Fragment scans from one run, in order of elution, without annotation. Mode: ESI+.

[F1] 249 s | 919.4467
175.1199[29] 186.0862[76] 186.1231[17] 186.1657[17] 201.1212[14] 218.0960[22] 229.0957[21] 229.1185[18] 246.0950[16] 272.1332[16] 283.1039[26] 290.1525[16] 300.1297[100] 301.1273[18] 329.1785[15] 337.1463[20] 343.1658[15] 354.1709[24] 356.1520[14] 361.1806[24] 371.2054[29] 399.1987[92] 400.1949[20] 413.2052[14] 424.2110[15] 474.1957[15] 484.2800[26] 512.2803[26] 539.2213[14] 600.3154[15] 628.3398[90] 629.3469[30] 630.3406[17] 791.3911[28] 917.4920[26] 919.4417[50]

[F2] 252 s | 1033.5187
251.1056[8] 268.1298[6] 286.1388[5] 286.1750[8] 314.1702[7] 326.1714[9] 344.1819[8] 357.2135[8] 397.2073[21] 398.2100[7] 399.2589[5] 415.2187[33] 416.2210[6] 417.1783[6] 435.1892[100] 436.1906[27] 437.1912[8] 441.2357[6] 458.2561[5] 468.2452[12] 486.2539[26] 487.2586[7] 500.3071[5] 506.2273[27] 507.2287[12] 510.2899[9] 528.3019[27] 529.3038[6] 554.3126[5] 571.3441[8] 581.3284[21] 582.3256[6] 599.3364[56] 600.3401[21] 619.3113[5] 1033.5155[45]

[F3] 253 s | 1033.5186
213.0836[6] 251.1068[10] 268.1599[11] 286.1404[8] 286.1777[9] 314.1642[10] 344.1789[6] 357.2099[9] 397.2061[19] 398.2114[7] 415.2164[34] 416.1750[8] 417.1766[12] 435.1895[100] 436.1920[21] 441.2336[10] 468.2412[13] 469.2494[6] 483.2839[6] 486.2549[20] 487.2574[9] 500.3077[12] 506.2260[38] 507.2238[13] 510.2830[10] 528.3004[26] 529.3010[8] 553.3219[7] 554.3147[6] 581.3220[10] 599.3372[49] 600.3397[18] 1029.5743[11] 1030.5585[11] 1031.5186[8] 1033.5265[36]

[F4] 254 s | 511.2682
110.0709[10] 112.0865[9] 116.0691[9] 120.0802[26] 129.1010[19] 130.0638[7] 136.0748[15] 157.1332[100] 158.0929[19] 158.1360[12] 159.0922[11] 173.0932[17] 173.1273[10] 175.1178[33] 183.1125[11] 185.1289[41] 191.1183[8] 197.1296[7] 199.1784[8] 201.1233[54] 215.1384[16] 229.1178[36] 229.1539[14] 235.1083[30] 236.1085[8] 244.1285[7] 259.1405[26] 263.1040[16] 263.1372[10] 276.1664[10] 300.1545[23] 330.1765[8] 344.1457[27] 347.2044[14] 494.2701[43] 495.2718[10]

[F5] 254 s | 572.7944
110.0704[34] 120.0794[53] 129.1017[100] 136.0769[38] 143.1176[56] 157.1328[60] 159.0908[39] 171.1120[31] 173.1289[55] 184.0722[42] 185.0556[54] 187.1077[44] 189.1250[43] 199.1788[32] 201.1233[63] 202.0832[60] 209.0919[32] 213.0487[36] 215.1409[67] 217.0823[50] 226.1179[84] 227.1765[35] 228.1328[53] 229.1527[64] 230.0764[97] 242.1501[53] 243.1402[88] 244.0913[41] 245.0760[32] 259.0920[37] 300.1552[36] 312.1535[33] 346.0869[31] 356.2281[33] 359.1201[58] 488.1588[34]

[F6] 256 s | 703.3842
120.0789[18] 129.1019[14] 136.0775[10] 159.0896[21] 173.0900[10] 183.1484[12] 187.1076[14] 197.1290[14] 199.1796[10] 201.0897[10] 201.1226[32] 211.1434[15] 215.1381[68] 227.1761[13] 229.1183[61] 229.1581[10] 230.1208[10] 233.1494[25] 242.1478[16] 243.1345[73] 244.1359[12] 263.1378[10] 298.2128[19] 314.1772[10] 342.2018[44] 356.2173[17] 357.1782[14] 358.1607[36] 359.1666[12] 443.2462[19] 471.2425[100] 472.2477[25] 556.3301[19] 584.3242[30] 701.3980[12] 703.3845[14]

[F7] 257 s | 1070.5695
155.0808[5] 240.0950[5] 294.1803[14] 313.1504[5] 323.2073[5] 410.2032[6] 410.2419[5] 438.2323[8] 481.2747[10] 491.2567[8] 509.2698[33] 510.2668[12] 596.3025[11] 597.3107[6] 623.3369[5] 680.3539[6] 707.3298[7] 725.3481[18] 726.3445[6] 793.4457[5] 820.4176[7] 821.4196[5] 838.4262[39] 839.4330[18] 840.4377[5] 855.4780[11] 856.4830[6] 912.4974[12] 913.4916[5] 933.5010[9] 934.5015[5] 951.5115[44] 952.5141[24] 953.5040[10] 1052.5626[5] 1070.5691[100]

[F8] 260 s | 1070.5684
242.1126[6] 252.1336[9] 294.1823[16] 313.1490[7] 323.2119[7] 351.2054[7] 410.1996[6] 438.2358[7] 481.2744[16] 509.2686[24] 510.2721[9] 568.3378[5] 578.2850[6] 596.3071[9] 623.3350[6] 680.3583[7] 707.3272[9] 708.3297[5] 725.3472[14] 726.3487[7] 794.4443[5] 820.4165[7] 821.4189[6] 838.4244[36] 839.4246[11] 855.4761[13] 856.4677[5] 912.4926[5] 933.5098[6] 934.4966[6] 951.5088[32] 952.5161[19] 1053.5682[6] 1067.5092[6] 1068.5356[13] 1070.5659[100]

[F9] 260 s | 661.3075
120.0789[6] 129.1019[6] 131.1171[12] 143.1176[26] 147.1124[6] 159.0917[9] 169.0980[7] 169.1327[30] 170.1366[5] 171.1127[12] 175.1065[8] 187.1439[5] 197.1281[36] 201.1226[6] 214.1550[5] 215.1380[11] 216.0975[6] 217.1337[9] 225.1227[13] 242.1496[77] 243.1530[11] 245.1278[20] 258.1409[5] 268.1647[5] 272.1601[100] 273.1628[16] 276.1529[5] 284.1974[7] 344.1961[8] 389.2171[16] 390.2213[6] 401.1828[6] 419.2289[50] 420.2300[15] 522.2238[7] 637.2473[5]

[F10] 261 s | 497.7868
101.0700[3] 116.0693[3] 120.0793[9] 129.1031[5] 136.0755[14] 142.1212[4] 143.1171[32] 144.1201[2] 155.0827[2] 158.0920[3] 159.0916[4] 169.1333[7] 171.1129[21] 173.1269[3] 175.1183[7] 183.1487[5] 185.1657[3] 187.1441[48] 188.1474[4] 197.1270[7] 201.1222[3] 214.1566[3] 215.1387[11] 229.1543[100] 230.1572[11] 235.1437[7] 257.1602[5] 263.1379[5] 270.1806[3] 283.1432[3] 311.1406[2] 328.2219[4] 354.2130[11] 355.2171[3] 371.2388[8] 374.2188[3]

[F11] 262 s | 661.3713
120.0796[7] 131.1173[15] 143.1174[4] 159.0910[5] 169.1334[35] 170.1383[5] 171.1120[5] 173.1287[2] 175.1076[7] 197.1286[33] 198.1318[5] 208.0961[4] 211.1441[2] 214.1537[5] 215.1397[5] 217.1344[11] 225.1236[13] 226.1241[4] 242.1501[77] 243.1532[11] 245.1285[15] 246.1304[3] 248.1397[3] 258.1416[3] 272.1605[100] 273.1638[15] 276.1372[3] 344.1972[9] 372.1963[2] 389.2179[16] 390.2202[5] 401.1830[4] 419.2283[43] 420.2292[11] 486.2693[2] 661.3757[3]

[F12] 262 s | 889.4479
171.1128[8] 215.1410[23] 217.0814[11] 243.1344[41] 245.0780[14] 254.1505[8] 261.1425[10] 272.1603[16] 300.1558[75] 301.1570[15] 346.1240[29] 369.1764[9] 383.1909[15] 385.2423[36] 387.1846[14] 401.2014[11] 413.2386[25] 459.2108[14] 477.2164[30] 478.2182[9] 480.2075[9] 486.2905[10] 496.2719[16] 498.2186[17] 514.2842[20] 516.2280[21] 531.2509[18] 611.3044[9] 629.3115[24] 647.3230[11] 730.3610[10] 740.3388[12] 758.3551[29] 759.3546[10] 871.4367[8] 889.4481[100]

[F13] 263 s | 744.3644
129.1022[32] 145.0609[7] 186.1230[25] 187.0718[8] 187.1091[6] 201.1239[6] 244.0930[11] 247.1112[55] 248.1138[9] 258.1084[7] 260.0877[44] 261.0911[7] 283.1770[100] 284.1787[19] 286.1044[12] 303.1293[6] 313.1140[8] 315.1298[7] 328.1867[10] 331.1247[28] 346.1436[9] 356.1560[6] 357.1411[11] 371.1790[7] 374.1660[15] 375.2050[8] 382.2429[7] 384.1498[20] 399.1873[7] 402.1622[54] 403.1658[9] 515.2450[20] 516.2457[8] 529.2786[67] 530.2790[19] 729.3403[10]

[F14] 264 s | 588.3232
110.0721[32] 120.0810[100] 129.1009[91] 136.0744[31] 155.0810[43] 157.0952[35] 159.0904[94] 169.1331[63] 173.1283[55] 175.1177[33] 183.1513[29] 185.0923[35] 185.1648[75] 187.1067[35] 187.1447[85] 197.1278[82] 199.1796[30] 200.1391[53] 201.1238[38] 202.0827[33] 213.0877[41] 213.1598[39] 214.1556[39] 215.1412[48] 227.1755[46] 228.1334[48] 229.1180[35] 229.1523[80] 245.1293[31] 263.1389[37] 300.1583[32] 342.1791[30] 344.1174[34] 344.1803[31] 385.2415[37] 457.1960[30]

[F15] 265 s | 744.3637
129.1018[27] 143.0820[8] 145.0603[9] 155.0819[6] 186.1226[23] 228.1333[6] 244.0945[8] 247.1103[44] 248.1136[8] 258.1089[7] 260.0877[55] 283.1760[100] 284.1791[13] 286.1025[11] 313.1154[7] 315.1285[6] 328.1447[6] 328.1864[9] 331.1237[25] 346.1417[10] 357.1391[10] 373.1720[6] 374.1684[13] 384.1510[19] 402.1612[51] 403.1647[8] 487.2524[6] 497.2384[6] 515.2439[20] 516.2490[6] 529.2785[53] 530.2791[17] 531.2808[6] 557.2663[6] 614.3080[8] 628.3472[7]

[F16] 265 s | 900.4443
120.0805[8] 129.1016[5] 171.1138[5] 175.1081[10] 185.0912[9] 187.1077[26] 198.0874[5] 203.1034[12] 217.1169[6] 229.1545[100] 230.1571[16] 239.1120[5] 242.1140[25] 251.1193[5] 260.1236[42] 270.1770[7] 272.1579[6] 318.1670[12] 327.1989[5] 328.2237[5] 345.2133[27] 355.1977[5] 359.1912[5] 373.2077[28] 374.2109[8] 397.2444[8] 419.1755[6] 444.2796[5] 454.2652[9] 465.2302[5] 472.2757[13] 473.2743[5] 505.2371[5] 566.2410[5] 567.2439[5] 786.3682[6]

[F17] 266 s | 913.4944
120.0791[6] 146.1176[7] 155.0802[4] 201.1221[6] 212.1018[7] 229.1171[6] 229.1525[11] 281.1236[4] 293.1866[13] 310.1370[5] 315.1648[4] 327.1293[41] 328.1354[9] 343.1672[4] 345.1385[5] 395.2273[8] 412.2180[10] 440.2136[18] 441.2150[6] 458.2216[4] 466.2971[4] 494.2973[11] 511.2476[7] 529.2601[100] 530.2640[27] 531.2620[7] 571.3031[7] 628.3346[9] 629.3302[5] 666.3531[6] 675.3831[5] 684.3629[9] 803.4355[18] 804.4344[14] 868.9661[5] 913.4886[12]

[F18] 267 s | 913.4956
129.1040[5] 197.1279[6] 201.1225[6] 203.1397[5] 212.1029[11] 216.0970[7] 229.1547[5] 243.1364[6] 281.1250[6] 296.1566[6] 327.1293[50] 328.1353[10] 343.1630[5] 395.2253[7] 412.2185[13] 440.2119[21] 441.2190[6] 458.2211[5] 494.2960[18] 511.2509[7] 529.2605[100] 530.2639[34] 531.2651[7] 571.3124[6] 590.3176[7] 590.8326[5] 628.3268[16] 629.3295[7] 684.3660[9] 700.3536[4] 803.4387[28] 804.4435[12] 868.4669[5] 910.4838[7] 911.4444[7] 913.4885[16]

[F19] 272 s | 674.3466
110.0708[26] 120.0806[23] 129.1023[33] 147.1116[20] 159.0924[64] 167.0799[31] 169.0946[27] 173.1278[30] 183.1129[21] 185.0906[41] 185.1301[20] 187.1083[23] 187.1447[30] 197.1286[23] 199.1798[20] 201.1220[43] 215.1384[35] 227.0995[22] 228.1341[47] 229.1178[31] 229.1535[29] 233.0938[56] 240.1363[21] 243.1358[30] 261.0891[38] 263.1391[20] 301.1560[24] 357.1760[55] 358.1674[21] 425.2331[29] 507.7621[28] 544.7718[20] 587.3154[42] 587.8224[20] 651.8432[27] 674.3467[100]

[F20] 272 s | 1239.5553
120.0797[21] 272.1664[19] 273.1581[17] 284.1990[17] 300.1608[22] 373.1324[30] 392.1457[24] 471.2407[23] 517.2652[21] 546.2878[26] 575.2164[18] 602.2375[26] 658.3816[19] 675.3373[20] 676.3207[21] 726.4118[17] 731.2839[18] 744.3657[17] 748.3174[18] 772.3407[26] 788.4266[39] 789.3954[36] 789.4338[18] 794.3602[18] 802.3321[22] 901.3856[31] 918.4209[61] 919.4341[29] 1007.4182[27] 1049.4443[24] 1050.4635[23] 1103.4767[18] 1120.4943[47] 1121.4899[25] 1237.6097[23] 1239.5436[100]

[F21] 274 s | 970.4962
129.1019[4] 159.0913[19] 201.1205[4] 212.1029[11] 213.0974[4] 213.1598[3] 229.1160[6] 232.1294[3] 272.1760[5] 279.1316[5] 300.1666[4] 310.1075[3] 326.1463[9] 327.1281[6] 344.1628[3] 346.1726[6] 373.2068[4] 381.1706[3] 415.1966[25] 416.2021[4] 419.2178[3] 425.2162[5] 426.2009[10] 430.2172[4] 443.2238[100] 444.2276[32] 445.2288[5] 471.2532[4] 500.2873[5] 517.2712[3] 528.2825[10] 556.3076[4] 968.4155[3] 968.5134[3] 968.9172[4] 970.4981[21]

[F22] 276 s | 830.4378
127.0863[5] 155.0801[9] 159.0925[7] 171.0752[11] 188.1016[7] 214.1590[5] 226.1189[4] 227.1017[5] 228.1327[5] 229.1471[5] 242.1507[14] 263.1387[20] 270.1447[17] 285.1549[5] 299.1662[7] 320.1599[19] 321.1616[6] 327.1666[16] 342.1876[4] 355.1978[4] 370.2079[8] 398.2031[16] 412.2184[6] 419.2284[5] 455.2222[6] 483.2903[17] 511.2866[22] 512.2851[9] 540.3141[7] 543.2845[5] 568.3093[15] 569.3071[5] 589.2954[100] 590.2991[30] 591.2988[6] 830.4374[38]

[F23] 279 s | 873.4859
129.1024[18] 185.1663[26] 197.1271[25] 201.1238[29] 211.1463[18] 213.1600[33] 215.1380[42] 243.1328[25] 245.0770[55] 296.1955[18] 326.1648[22] 328.1838[53] 358.1598[100] 425.2404[18] 429.2379[33] 441.1968[47] 457.2270[83] 471.2416[31] 540.2632[39] 542.3207[28] 554.2818[46] 570.3138[36] 571.3109[28] 643.3347[21] 653.3463[85] 654.3505[20] 667.3563[19] 671.3571[59] 672.3590[33] 766.4311[50] 767.4322[20] 784.4437[46] 785.4396[20] 870.4730[42] 871.4832[34] 873.4818[80]

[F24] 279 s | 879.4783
213.1602[11] 242.1505[98] 243.1349[37] 249.1582[11] 272.1246[11] 277.1555[15] 293.1117[16] 314.1710[12] 327.2392[12] 342.2019[20] 355.2343[42] 356.2369[14] 371.1929[18] 385.2076[24] 406.1990[37] 413.2387[19] 439.2554[11] 456.2814[21] 484.2763[96] 485.2787[25] 520.2809[12] 534.2523[16] 548.2736[29] 576.3003[15] 602.3204[15] 619.3443[26] 638.3354[14] 647.3377[100] 648.3403[32] 649.3405[14] 661.3491[12] 732.4290[14] 760.4207[64] 761.4266[30] 861.4664[13] 879.4784[71]

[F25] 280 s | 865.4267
120.0791[8] 157.1334[15] 185.1274[29] 191.1068[12] 201.1220[24] 217.1369[9] 219.1121[9] 229.1173[19] 235.1079[13] 245.1306[11] 263.1026[17] 300.1550[100] 334.1406[33] 344.1455[32] 385.2436[17] 405.1758[13] 413.2381[18] 415.1814[11] 435.1872[8] 447.2233[10] 457.2283[9] 491.2115[11] 528.2670[28] 529.2667[13] 544.2308[8] 562.2476[31] 563.2537[9] 605.3007[8] 633.2863[24] 647.3397[9] 675.3339[24] 676.3391[9] 746.3695[21] 747.3779[11] 848.4229[9] 865.4258[33]

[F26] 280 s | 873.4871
129.0994[26] 132.0783[27] 159.0916[29] 185.1676[26] 186.0916[24] 201.1242[34] 215.1358[49] 229.1547[62] 243.1063[100] 244.1077[24] 312.1303[56] 313.1312[27] 316.1844[28] 328.1853[30] 330.1424[46] 401.2382[26] 425.2143[84] 426.2116[29] 443.2250[60] 457.2256[43] 459.2127[24] 471.2452[26] 554.2832[25] 556.3082[51] 557.3079[32] 625.3254[39] 626.3138[33] 627.3265[35] 643.3395[81] 644.3419[36] 653.3430[24] 671.3631[37] 672.3605[34] 870.4937[38] 871.4891[92] 873.4917[65]

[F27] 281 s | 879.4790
136.0753[16] 143.0805[14] 197.1275[11] 213.1595[19] 215.1399[14] 233.1487[16] 242.1500[100] 243.1356[36] 277.1549[15] 293.1131[16] 327.2389[16] 342.2029[17] 355.2328[53] 360.1888[16] 371.1928[23] 385.2076[26] 406.1965[40] 407.1977[11] 413.2384[23] 456.2794[14] 484.2754[80] 485.2791[18] 519.2834[11] 534.2555[15] 548.2695[26] 576.2974[14] 602.3212[16] 619.3415[22] 647.3383[74] 648.3386[37] 661.3514[13] 732.4188[12] 760.4208[53] 761.4222[22] 861.4747[17] 879.4775[54]

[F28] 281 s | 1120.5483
186.0855[4] 213.0879[4] 223.1058[7] 251.1018[12] 285.1569[6] 287.1346[10] 301.1114[4] 326.1731[4] 370.1718[5] 380.1454[30] 381.1466[6] 398.1662[37] 399.1684[8] 469.2382[7] 479.2198[5] 480.2069[6] 493.2272[11] 494.2291[5] 497.2350[26] 498.2394[5] 511.2475[4] 610.3159[5] 611.3088[7] 628.3284[100] 629.3302[33] 630.3337[9] 741.4100[14] 742.4160[6] 762.3278[4] 870.4520[6] 890.3857[18] 891.3917[7] 989.4520[21] 990.4568[11] 991.4592[5] 1120.5497[62]

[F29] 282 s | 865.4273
120.0795[24] 157.1336[24] 185.1288[38] 201.1251[24] 215.1394[21] 217.1369[17] 229.1174[57] 245.1355[23] 247.1251[19] 263.1045[27] 300.1559[100] 301.1608[25] 302.1504[18] 326.1767[19] 334.1392[36] 342.2027[16] 344.1467[30] 385.2428[20] 413.2392[25] 415.1824[20] 447.2213[29] 457.2238[16] 459.2210[19] 510.2524[20] 528.2620[33] 530.2724[16] 562.2488[25] 563.2369[18] 633.2825[26] 647.3362[22] 675.3361[18] 676.3336[16] 688.3356[16] 746.3733[33] 847.4106[17] 865.4274[41]

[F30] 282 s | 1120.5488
186.0879[4] 213.0852[5] 223.1074[11] 243.1355[4] 251.1044[18] 270.1121[5] 287.1359[12] 370.1740[4] 380.1458[27] 381.1494[5] 398.1668[43] 399.1698[8] 400.1784[4] 469.2376[8] 480.2026[7] 493.2282[11] 497.2332[25] 498.2348[8] 511.2434[5] 582.3206[4] 610.3171[10] 611.3131[14] 628.3292[100] 629.3326[34] 630.3267[8] 741.4075[15] 742.4178[8] 762.3234[5] 872.3757[4] 890.3807[12] 891.3847[9] 971.4338[6] 989.4519[15] 990.4610[13] 991.4528[4] 1120.5477[59]

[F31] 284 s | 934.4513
129.1022[37] 173.1283[25] 201.1241[32] 214.1554[29] 229.1530[54] 242.1505[17] 247.0737[19] 286.1394[23] 304.0942[29] 316.1498[59] 317.1511[16] 357.1755[21] 357.2478[23] 362.1005[29] 417.1832[19] 419.1230[24] 488.1969[17] 504.2227[16] 532.2039[31] 562.2177[32] 601.2263[55] 619.2361[52] 620.2401[20] 645.2930[18] 686.3192[22] 704.3252[47] 705.3312[23] 714.3098[47] 715.3129[18] 732.3196[100] 733.3208[30] 734.3190[16] 827.4007[17] 845.4030[36] 928.4865[29] 934.4506[52]

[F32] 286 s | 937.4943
120.0795[22] 129.1017[55] 159.0911[13] 173.1278[10] 201.1225[14] 214.1546[23] 225.1247[11] 228.1678[11] 229.1540[36] 230.1585[10] 242.1510[20] 315.1747[9] 316.1487[15] 339.1635[12] 357.2487[29] 384.2123[10] 400.2453[9] 487.2183[12] 489.2114[10] 504.2422[12] 551.3563[10] 600.2602[9] 601.2380[10] 620.2375[16] 687.3290[9] 704.3301[12] 709.3257[10] 715.3105[10] 732.3183[30] 733.3205[16] 846.3919[11] 928.4857[21] 928.9824[30] 934.4576[15] 935.4403[14] 937.4978[100]

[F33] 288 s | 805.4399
110.0711[29] 120.0796[65] 136.0744[38] 143.1170[28] 159.0906[42] 201.1227[30] 203.1011[34] 212.1020[100] 227.1035[28] 228.1274[26] 229.1524[27] 233.1628[50] 242.1508[35] 243.1368[28] 244.0937[29] 245.1331[35] 259.1009[28] 261.1579[31] 279.1383[33] 315.1329[38] 332.1999[39] 334.1413[27] 357.1755[57] 400.2243[40] 447.2230[65] 462.1985[29] 473.2304[34] 474.2506[27] 518.2635[34] 575.2904[86] 576.2794[37] 660.3620[33] 688.3633[49] 689.3710[28] 803.3762[39] 805.4489[72]

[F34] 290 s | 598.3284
110.0721[12] 120.0801[18] 129.1018[29] 143.1178[12] 155.0808[16] 159.0917[12] 169.0592[13] 171.1124[12] 173.1262[12] 175.1187[38] 183.1495[44] 186.0858[11] 187.1069[15] 199.1831[12] 201.1227[19] 211.1437[39] 215.1384[14] 226.1170[14] 226.1553[17] 228.1334[15] 229.1544[15] 243.1114[11] 258.1469[11] 286.1865[12] 301.1867[13] 311.1697[20] 343.1442[29] 383.2408[19] 395.2044[14] 396.1873[21] 400.1669[11] 400.2661[100] 401.2678[22] 413.2142[25] 463.2763[21] 463.7728[12]

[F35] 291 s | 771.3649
120.0808[23] 127.0852[12] 155.0813[40] 199.1816[46] 200.1823[8] 201.1189[6] 211.1443[8] 215.1384[7] 227.1743[18] 228.1342[10] 229.1544[21] 242.1490[7] 259.1371[8] 270.0996[6] 274.1544[9] 302.1479[37] 303.1532[7] 324.2294[8] 330.2011[7] 342.2020[9] 415.2025[6] 423.2337[12] 429.2670[12] 433.1938[8] 441.2662[6] 542.3182[8] 551.3508[6] 595.2886[9] 652.3017[16] 658.2803[100] 658.7817[64] 659.2829[33] 659.7894[17] 714.8238[7] 763.3362[7] 769.4845[8]

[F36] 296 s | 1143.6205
187.1377[12] 215.1349[23] 244.1256[17] 300.1598[16] 302.1438[13] 343.1964[27] 344.2212[13] 369.2029[14] 372.1709[14] 400.2170[24] 428.2138[15] 482.3022[13] 485.3045[20] 503.2812[13] 513.3003[26] 541.3042[21] 542.2707[14] 600.3105[14] 614.3492[18] 624.3338[18] 625.3228[13] 642.3477[50] 643.3400[24] 670.3466[14] 755.4268[44] 756.4260[26] 771.3996[13] 884.4661[49] 885.4702[26] 929.4727[15] 979.5309[19] 997.5566[26] 998.5650[17] 999.5651[15] 1125.6068[19] 1143.6288[100]

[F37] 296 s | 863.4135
120.0805[68] 129.1028[89] 136.0728[37] 143.1142[35] 159.0913[54] 173.1263[40] 185.0908[38] 187.1097[52] 187.1437[44] 201.1227[100] 212.1030[39] 215.1377[58] 217.0851[41] 226.1161[42] 228.1352[38] 249.1559[36] 263.1360[51] 314.1474[46] 316.1496[66] 342.1988[46] 376.1733[38] 417.1897[41] 430.2289[37] 500.2723[40] 504.2121[37] 570.3023[40] 582.3250[38] 585.2820[49] 600.3248[48] 603.2898[57] 696.2793[41] 704.3367[45] 732.3268[42] 802.4096[39] 860.9526[37] 863.4250[82]

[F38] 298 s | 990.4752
129.1009[25] 136.0729[20] 185.1252[24] 201.0830[35] 229.1557[27] 263.1408[38] 272.1248[34] 273.1196[21] 300.1659[20] 314.1619[20] 316.1471[20] 340.1903[21] 371.1927[23] 376.2127[22] 385.2068[21] 395.1494[21] 415.1842[36] 500.2677[22] 528.2626[20] 554.2570[21] 558.2661[20] 597.2419[22] 599.3091[23] 615.2566[100] 616.2566[30] 672.3054[22] 700.3416[24] 710.3451[26] 728.3410[80] 729.3465[31] 732.3761[26] 740.4084[20] 812.9276[21] 818.4485[22] 987.5286[37] 988.0400[20]

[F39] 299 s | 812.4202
126.0216[43] 127.0879[42] 136.0762[70] 145.1014[43] 147.1120[40] 148.0038[36] 173.1297[32] 197.1306[32] 201.1225[42] 226.1214[42] 229.1555[40] 337.2478[55] 355.2576[39] 462.2707[70] 463.2677[41] 480.2725[74] 481.2682[54] 498.2864[39] 500.2193[34] 501.2143[39] 502.2534[58] 518.2231[100] 519.2189[67] 527.2248[33] 536.2336[40] 538.2786[85] 539.2856[33] 551.3501[39] 554.2502[38] 568.2677[32] 571.3214[34] 632.2874[33] 640.3217[35] 740.3444[42] 748.8483[33] 812.4243[72]

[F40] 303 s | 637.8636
120.0787[5] 136.0747[16] 159.0894[10] 171.1484[17] 175.1200[12] 185.1633[10] 199.1423[21] 199.1797[87] 200.1837[10] 213.1598[10] 227.1747[100] 228.1789[21] 229.1176[5] 230.1123[9] 235.1450[7] 244.1632[11] 256.1433[14] 263.1391[8] 268.1397[6] 269.1288[7] 284.1389[9] 286.1506[8] 303.1762[9] 326.2422[33] 327.2416[12] 344.1806[12] 344.6812[10] 345.1817[7] 362.2078[7] 369.1916[5] 385.1834[5] 387.1956[9] 404.2225[7] 425.3103[9] 426.2171[6] 590.3004[10]

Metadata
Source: Mus musculus
MS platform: maXis
Preparation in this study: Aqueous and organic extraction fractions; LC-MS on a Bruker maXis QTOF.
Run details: extract: aqueous
Project: Mouse dataset
